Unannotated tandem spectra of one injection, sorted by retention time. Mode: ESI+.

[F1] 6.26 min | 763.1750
184.0717 (100), 185.0765 (55), 186.0761 (56), 187.0795 (29), 188.0776 (9), 578.5086 (5), 578.5376 (7), 579.5164 (5), 579.5390 (27), 583.5267 (5), 745.4836 (5), 758.5562 (18), 759.5808 (9), 760.5672 (12), 761.5698 (5)

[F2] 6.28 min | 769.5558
184.0723 (48), 185.0754 (6), 502.3228 (3), 575.4965 (4), 579.5433 (4), 580.5374 (60), 586.4903 (4), 597.4821 (11), 710.4784 (5), 721.4764 (15), 752.5509 (4), 758.5677 (100), 759.5669 (13)

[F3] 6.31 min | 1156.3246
184.0747 (9), 579.5311 (23), 580.5408 (3), 747.5463 (5), 758.5602 (18), 758.5871 (16), 759.5757 (8), 764.5411 (11), 766.6071 (4), 768.5642 (12), 780.5527 (12), 781.5467 (7), 784.5877 (100), 785.5859 (29), 806.5585 (35), 807.5491 (5), 808.6243 (2), 1156.3102 (47)

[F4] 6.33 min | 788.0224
184.0722 (100), 185.0743 (37), 186.0774 (26), 187.0783 (5), 580.5304 (3), 603.5306 (72), 769.5690 (3), 784.5613 (4), 785.5726 (8)

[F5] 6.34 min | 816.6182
184.0727 (27), 631.5547 (9), 758.5677 (100)

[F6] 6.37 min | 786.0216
124.9998 (4), 184.0731 (100), 185.0761 (18), 186.0769 (3), 783.0820 (3)

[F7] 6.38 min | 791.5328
184.0730 (77), 185.0764 (12), 551.3315 (4), 605.5526 (11), 606.5527 (100), 650.5163 (22), 789.0510 (3)

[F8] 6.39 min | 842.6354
184.0719 (12), 655.5620 (2), 656.5690 (3), 657.5694 (19), 784.5825 (100)

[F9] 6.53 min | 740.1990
184.0776 (56), 551.5059 (38), 599.4995 (100), 625.5253 (18), 723.4677 (19), 737.6226 (57)

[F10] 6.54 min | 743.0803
86.0979 (2), 125.0002 (4), 184.0735 (100), 185.0764 (16), 502.3282 (4), 503.3333 (3), 601.5154 (4), 602.5221 (11), 741.2053 (5)

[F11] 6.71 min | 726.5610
203.1774 (3), 266.2862 (3), 267.2885 (2), 337.2744 (18), 361.2747 (35), 362.2774 (58), 363.2810 (42), 364.2604 (24), 365.2654 (38), 366.2683 (19), 390.2758 (10), 485.2853 (5), 486.2859 (3), 583.5117 (4), 584.5117 (4), 585.5223 (100), 708.5233 (7), 724.2267 (4)

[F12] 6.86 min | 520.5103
224.2271 (2), 236.2384 (15), 252.2690 (4), 252.2873 (1), 254.2419 (2), 264.2684 (55), 264.9392 (2), 282.2835 (8), 490.4942 (3), 502.4913 (3), 502.5117 (5), 520.5128 (100)

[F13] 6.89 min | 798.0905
184.0730 (100), 185.0781 (21), 186.0731 (11), 391.2839 (21), 607.5374 (9), 607.5728 (13), 608.5664 (35), 608.5989 (8), 609.5715 (37), 738.5201 (7), 749.5159 (7), 750.5137 (20), 755.4790 (17), 780.5933 (11), 786.6003 (23), 787.5761 (11), 787.6110 (29), 796.0460 (6)

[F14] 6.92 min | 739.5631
203.1777 (6), 204.1826 (3), 269.2275 (4), 270.2294 (3), 280.2989 (5), 281.3043 (5), 293.2825 (4), 294.2874 (4), 361.2742 (83), 362.2761 (100), 378.2774 (66), 379.2808 (55), 484.2810 (7), 485.2852 (9), 597.5323 (4), 598.5267 (60), 721.5371 (11)

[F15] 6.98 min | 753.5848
292.3000 (3), 293.3036 (2), 363.2894 (82), 364.2927 (100), 365.2667 (2), 389.3068 (6), 390.2773 (56), 391.2811 (40), 486.2990 (5), 487.3026 (7), 611.5449 (3), 612.5431 (67), 735.5585 (7), 751.1598 (2)

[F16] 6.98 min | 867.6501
341.3060 (3), 343.1943 (5), 344.1899 (4), 627.5331 (62), 763.4664 (3), 764.4606 (46), 768.5532 (80), 806.4990 (6), 807.5027 (100), 867.6630 (26)

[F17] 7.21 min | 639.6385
88.1132 (31), 264.2688 (6), 534.5019 (2), 534.5204 (9), 534.5402 (6), 552.5357 (6), 639.6364 (100)

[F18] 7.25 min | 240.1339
85.0405 (32), 127.0865 (98), 149.0199 (4), 156.0770 (10), 198.0896 (22), 198.1176 (8), 240.1341 (100)

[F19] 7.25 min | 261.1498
54.9911 (7), 98.9761 (100), 99.9766 (25), 99.9913 (7), 139.9984 (30), 141.0034 (9), 159.0317 (18), 159.9995 (12), 201.0645 (17)

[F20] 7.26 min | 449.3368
59.0631 (40), 59.0764 (6), 449.3376 (100)

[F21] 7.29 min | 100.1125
53.0446 (5), 55.0577 (100), 58.0688 (10), 59.0543 (2), 83.0879 (73), 100.1154 (82)

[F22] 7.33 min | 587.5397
67.0581 (2), 83.0807 (1), 121.1029 (3), 135.1216 (2), 307.2973 (9), 587.5369 (100)

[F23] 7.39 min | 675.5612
59.0623 (20), 616.1494 (5), 675.5530 (100)

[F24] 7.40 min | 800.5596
124.9990 (3), 184.0726 (100), 185.0771 (14), 757.5142 (6), 782.6794 (3), 800.5522 (45)

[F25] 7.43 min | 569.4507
264.2709 (12), 265.2733 (14), 266.2741 (11), 267.2861 (2), 284.2834 (5), 549.5353 (6), 551.5530 (39), 569.4540 (100)

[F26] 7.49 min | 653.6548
88.1131 (31), 264.2651 (3), 264.2774 (2), 282.2814 (1), 548.5390 (12), 548.5681 (1), 566.5469 (5), 566.5822 (1), 651.5499 (1), 653.6565 (100)

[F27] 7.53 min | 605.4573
159.0810 (3), 205.0397 (3), 213.1624 (4), 215.1426 (9), 223.0510 (19), 241.0624 (5), 243.1732 (5), 271.2046 (23), 279.1139 (61), 297.1245 (8), 335.1761 (49), 343.0846 (7), 361.0979 (4), 399.1497 (3), 493.1896 (9), 549.2527 (13), 603.3904 (3), 605.4537 (100)

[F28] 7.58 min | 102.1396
58.0662 (4), 60.0472 (100), 60.0835 (28), 74.0985 (3)

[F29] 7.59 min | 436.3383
57.0710 (3), 149.0246 (91), 167.0318 (8), 261.1417 (6), 261.1485 (16), 279.1649 (10), 309.1846 (14), 391.2792 (100)

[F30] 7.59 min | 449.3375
59.0625 (61), 59.9867 (1), 350.3583 (4), 449.3361 (100)

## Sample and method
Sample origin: Homo sapiens
This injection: material: plasma
Data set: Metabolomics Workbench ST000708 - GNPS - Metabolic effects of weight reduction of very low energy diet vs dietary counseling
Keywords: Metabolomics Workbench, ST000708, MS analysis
